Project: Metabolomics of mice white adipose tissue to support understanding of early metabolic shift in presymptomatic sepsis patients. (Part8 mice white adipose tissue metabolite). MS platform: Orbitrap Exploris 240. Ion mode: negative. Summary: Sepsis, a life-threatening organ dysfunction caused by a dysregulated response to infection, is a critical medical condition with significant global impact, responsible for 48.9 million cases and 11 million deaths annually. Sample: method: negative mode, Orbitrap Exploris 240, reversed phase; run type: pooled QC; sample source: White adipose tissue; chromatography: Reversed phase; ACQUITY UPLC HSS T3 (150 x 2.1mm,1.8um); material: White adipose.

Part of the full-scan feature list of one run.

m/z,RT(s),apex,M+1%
600.008,536,1.8e5,-
530.025,536,1.8e5,-
511.963,536,1.3e5,-
513.959,536,1.1e5,-
503.067,536,7.8e4,-
362.941,536,4.2e4,-
114.949,536,3.8e4,-
309.857,536,3.5e4,-
271.874,536,3.3e4,-
518.041,537,7.9e4,-
165.844,537,4.8e4,-
274.960,537,3.6e4,-
511.828,537,5.6e4,-
498.103,537,4.9e4,-
188.888,537,3.6e4,-
396.146,538,9.5e4,-
593.074,538,6.1e4,-
661.062,538,5.6e4,-
218.952,538,4.1e4,-
305.860,538,3.7e4,-
457.099,539,1.1e5,-
316.801,539,7.5e4,-
102.934,539,7.4e4,-
515.131,539,4.1e4,-
221.842,539,3.6e4,-
251.938,539,3.3e4,-
603.030,539,3.3e4,-
522.778,539,3.2e4,-
223.901,539,1.2e5,-
525.087,539,9.0e4,-
447.144,539,8.8e4,-
199.887,539,5.2e4,-
604.793,539,4.7e4,-
117.000,539,3.8e4,-
263.866,539,3.5e4,-
203.074,539,3.2e4,-
231.871,540,4.1e4,-
305.910,540,3.3e4,-
204.897,541,3.6e4,-
216.871,541,3.5e4,-
222.901,541,4.6e4,-
417.849,541,3.9e4,-
187.889,541,3.7e4,-
517.779,541,3.5e4,-
406.862,541,3.2e4,-
346.863,542,4.4e4,-
556.720,542,4.2e4,-
515.823,542,3.9e4,-
407.879,542,3.9e4,-
256.867,542,3.7e4,-
223.951,542,3.4e4,-
608.736,542,3.3e4,-
146.884,542,3.3e4,-
176.949,542,3.2e4,-
206.855,543,4.3e4,-
602.766,543,4.1e4,-
508.874,543,3.3e4,-
418.130,543,1.7e5,-
398.072,543,1.1e5,-
410.098,543,8.2e4,-
400.069,543,6.9e4,-
421.078,543,4.8e4,-
492.167,543,4.3e4,-
126.874,543,4.0e4,-
325.907,543,3.7e4,-
518.831,543,3.6e4,-
166.994,543,3.5e4,-
617.768,543,3.3e4,-
128.878,544,1.4e5,-
210.867,544,6.0e4,-
480.141,544,5.8e4,-
421.188,544,5.7e4,-
489.174,544,5.7e4,-
519.778,544,3.9e4,-
482.138,545,1.5e5,-
92.920,545,8.6e4,-
476.104,545,6.4e4,-
417.208,545,5.6e4,-
490.169,545,4.6e4,-
463.151,545,4.5e4,-
592.092,545,4.3e4,-
126.905,545,3.7e4,-
262.858,545,3.7e4,-
508.086,545,3.7e4,-
330.827,545,3.2e4,-
514.148,545,1.2e5,-
550.125,545,8.3e4,-
102.934,545,7.7e4,-
508.134,545,6.4e4,-
444.166,545,6.0e4,-
738.022,545,5.6e4,-
191.932,545,5.3e4,-
434.137,545,5.1e4,-
593.099,545,5.0e4,-
383.221,545,4.4e4,-
171.947,545,3.9e4,-
117.000,545,3.6e4,-
766.696,545,3.2e4,-
455.188,546,5.0e4,-
300.953,546,3.3e4,-
463.890,547,3.4e4,-
324.908,547,3.2e4,-
542.249,548,2.0e5,28
276.896,548,4.9e4,-
327.906,548,4.1e4,-
756.741,548,3.3e4,-
119.033,548,3.2e4,-
522.192,549,1.0e5,-
102.934,549,8.8e4,-
462.878,549,7.6e4,-
555.227,549,6.7e4,-
534.217,549,5.7e4,-
524.189,549,5.5e4,-
545.198,549,4.2e4,-
306.908,549,3.4e4,-
219.951,550,1.1e5,-
302.874,550,4.4e4,-
256.868,550,3.5e4,-
293.179,551,5.5e4,-
184.856,551,4.9e4,-
147.947,551,4.9e4,-
198.932,551,4.7e4,-
127.942,551,4.3e4,-
285.853,551,4.2e4,-
165.844,551,4.1e4,-
83.931,551,4.0e4,-
672.780,551,3.9e4,-
305.870,551,3.9e4,-
454.135,551,3.8e4,-
174.951,551,3.5e4,-
223.901,551,1.3e5,-
635.144,551,5.3e4,-
294.954,551,4.7e4,-
241.914,551,4.7e4,-
114.949,551,4.2e4,-
242.852,551,4.0e4,-
237.873,551,4.0e4,-
530.792,551,3.7e4,-
136.906,551,3.7e4,-
228.897,551,3.6e4,-
259.872,551,3.6e4,-
654.805,551,3.6e4,-
271.874,551,3.6e4,-
86.947,551,3.5e4,-
489.214,552,1.5e5,-
557.202,552,9.1e4,-
506.205,552,9.0e4,-
202.929,552,4.0e4,-
468.816,552,3.7e4,-
790.695,552,3.4e4,-
214.880,552,3.3e4,-
406.121,553,5.6e4,-
155.897,553,5.4e4,-
132.923,553,3.4e4,-
102.934,553,8.1e4,-
416.150,553,4.2e4,-
288.937,553,3.7e4,-
384.874,554,4.5e4,-
214.926,554,3.8e4,-
690.750,554,3.8e4,-
576.862,554,3.3e4,-
357.922,555,3.4e4,-
709.991,556,2.1e5,-
421.079,556,1.9e5,-
373.204,556,1.5e5,-
480.103,556,1.1e5,39
418.130,556,1.1e5,-
219.951,556,9.4e4,-
510.133,556,9.2e4,-
431.107,556,8.4e4,-
470.074,556,8.1e4,-
520.162,556,7.3e4,-
564.060,556,6.4e4,-
423.075,556,6.4e4,-
472.071,556,5.8e4,-
402.066,556,5.7e4,-
436.046,556,5.1e4,-
172.894,556,4.5e4,-
104.929,556,4.3e4,-
500.104,556,4.2e4,-
476.088,556,4.2e4,-
486.117,556,4.2e4,-
414.851,556,3.9e4,-
340.203,556,3.3e4,-
89.941,556,3.2e4,-
699.962,556,1.5e5,-
490.132,556,6.0e4,-
711.992,556,5.7e4,-
461.179,556,5.7e4,-
434.049,556,4.9e4,-
573.789,556,4.0e4,-
256.868,556,3.9e4,-
147.939,556,3.4e4,-
305.860,557,4.7e4,-
325.907,557,4.3e4,-
602.765,557,3.2e4,-
403.849,558,3.9e4,-
654.805,558,3.4e4,-
306.908,558,3.2e4,-
250.145,558,7.7e4,-
462.878,558,6.6e4,-
371.292,559,7.4e4,-
102.933,559,6.3e4,-
756.740,560,3.6e4,-
518.830,560,3.2e4,-
219.951,560,8.9e4,-
538.826,560,4.1e4,-
348.839,560,4.0e4,-
672.779,560,3.3e4,-
598.854,560,3.2e4,-
384.935,561,3.3e4,-
127.942,562,4.9e4,-
171.886,562,3.8e4,-
130.984,562,3.5e4,-
102.934,563,8.0e4,-
624.707,563,5.6e4,-
314.848,563,3.7e4,-
790.695,563,3.7e4,-
426.829,564,4.1e4,-
361.167,565,8.7e4,-
309.857,565,4.3e4,-
519.778,565,4.3e4,-
221.842,565,3.4e4,-
378.157,566,5.7e4,-
171.947,566,3.4e4,-
300.953,566,3.4e4,-
678.797,566,3.4e4,-
102.934,566,7.5e4,-
492.195,566,6.7e4,-
484.163,566,5.2e4,-
134.047,566,4.6e4,-
290.890,566,3.8e4,-
162.933,566,3.3e4,-
461.159,567,1.3e5,-
471.115,567,1.3e5,-
410.162,567,8.9e4,-
529.146,567,5.5e4,-
394.817,567,3.8e4,-
494.192,567,3.6e4,-
539.102,568,1.0e5,-
482.166,568,6.9e4,-
607.090,568,6.6e4,-
675.078,568,6.5e4,-
133.904,568,4.3e4,-
251.915,568,3.8e4,-
221.954,568,3.4e4,-
159.887,568,4.1e4,-
666.060,569,6.8e4,-
171.879,569,4.6e4,-
238.858,569,4.3e4,-
159.008,569,3.6e4,-
233.890,569,3.4e4,-
407.879,570,4.1e4,-
573.332,570,1.9e5,30
102.934,570,9.1e4,-
263.866,570,3.5e4,-
235.934,570,3.5e4,-
178.904,571,4.6e4,-
127.942,572,5.7e4,-
216.871,572,4.9e4,-
312.837,572,4.6e4,-
175.962,572,5.8e4,-
147.939,572,4.2e4,-
302.874,572,4.1e4,-
306.924,572,3.5e4,-
276.896,572,3.3e4,-
617.358,573,1.3e5,-
180.919,573,3.4e4,-
404.954,573,3.4e4,-
219.951,574,1.2e5,-
748.723,574,3.6e4,-
228.897,574,3.6e4,-
414.851,574,3.5e4,-
240.855,574,3.2e4,-
538.315,575,1.2e5,-
257.919,575,5.1e4,-
661.384,576,7.4e4,-
617.768,576,3.6e4,-
538.802,576,3.5e4,-
330.899,576,3.3e4,-
489.825,576,4.3e4,-
348.839,576,3.8e4,-
230.905,576,3.5e4,-
218.868,576,3.4e4,-
231.924,576,3.2e4,-
624.755,577,5.2e4,-
517.779,577,4.0e4,-
236.920,577,3.7e4,-
462.878,577,8.4e4,-
705.411,577,6.2e4,-
464.163,577,3.8e4,-
176.949,577,3.5e4,-
466.795,577,3.3e4,-
219.950,578,1.0e5,-
538.826,578,3.8e4,-
673.742,578,3.7e4,-
147.942,578,3.7e4,-
518.831,578,3.4e4,-
860.678,579,3.6e4,-
602.765,579,3.4e4,-
276.896,579,3.3e4,-
117.000,579,3.2e4,-
362.941,579,4.1e4,-
270.971,580,4.4e4,-
118.993,580,4.0e4,-
188.888,581,4.2e4,-
766.695,581,4.0e4,-
216.870,581,3.5e4,-
223.902,581,1.6e5,-
212.921,581,6.7e4,-
83.931,581,4.9e4,-
342.854,581,4.2e4,-
201.867,581,4.1e4,-
355.849,581,4.1e4,-
181.907,581,3.5e4,-
259.872,581,3.3e4,-
365.884,581,3.2e4,-
790.696,581,3.2e4,-
616.767,582,4.9e4,-
172.894,582,4.3e4,-
224.909,582,4.1e4,-
174.926,582,4.1e4,-
403.849,582,3.2e4,-
494.817,583,3.5e4,-
219.950,583,1.1e5,-
238.858,583,4.5e4,-
119.033,583,3.2e4,-
102.934,584,9.1e4,-
251.915,584,4.5e4,-
576.862,585,4.1e4,-
156.895,585,3.5e4,-
314.848,585,3.5e4,-
203.074,585,3.3e4,-
104.929,585,4.0e4,-
357.922,585,3.9e4,-
100.953,585,3.4e4,-
398.887,586,3.7e4,-
260.917,587,5.5e4,-
489.826,587,4.5e4,-
384.874,587,4.1e4,-
793.691,587,4.1e4,-
263.866,587,4.1e4,-
135.895,587,3.3e4,-
557.813,587,3.3e4,-
464.803,588,4.5e4,-
132.923,588,3.6e4,-
597.790,588,3.4e4,-
463.890,588,3.3e4,-
173.876,588,3.2e4,-
102.934,589,7.7e4,-
468.816,589,4.0e4,-
181.907,589,3.7e4,-
288.936,589,3.4e4,-
327.906,589,3.7e4,-
550.799,590,3.6e4,-
394.817,590,3.4e4,-
214.880,590,3.3e4,-
312.836,591,3.3e4,-
147.942,591,3.3e4,-
353.213,591,3.2e4,-
102.934,592,8.6e4,-
507.876,592,3.5e4,-
407.879,593,3.8e4,-
539.825,593,4.1e4,-
101.981,593,3.9e4,-
391.907,593,3.6e4,-
276.896,593,3.6e4,-
557.814,593,3.4e4,-
517.779,594,3.6e4,-
319.890,594,3.4e4,-
417.849,595,4.0e4,-
330.899,595,3.8e4,-
834.685,595,3.7e4,-
518.831,595,3.5e4,-
766.695,595,3.3e4,-
223.901,595,1.2e5,-
219.951,595,1.1e5,-
660.824,595,4.8e4,-
355.850,595,3.9e4,-
372.900,595,3.6e4,-
404.954,595,3.4e4,-
159.887,595,3.2e4,-
133.904,596,4.5e4,-
384.861,597,5.7e4,-
173.876,597,3.9e4,-
206.855,597,3.6e4,-
616.768,598,3.3e4,-
325.907,599,3.8e4,-
462.878,599,8.4e4,-
619.017,599,6.6e4,-
344.864,599,3.6e4,-
157.863,599,3.3e4,-
131.944,600,3.4e4,-
241.914,601,5.9e4,-
515.823,601,4.3e4,-
237.873,601,4.2e4,-
114.949,601,4.2e4,-
284.878,601,4.1e4,-
678.797,601,3.8e4,-
778.711,601,3.6e4,-
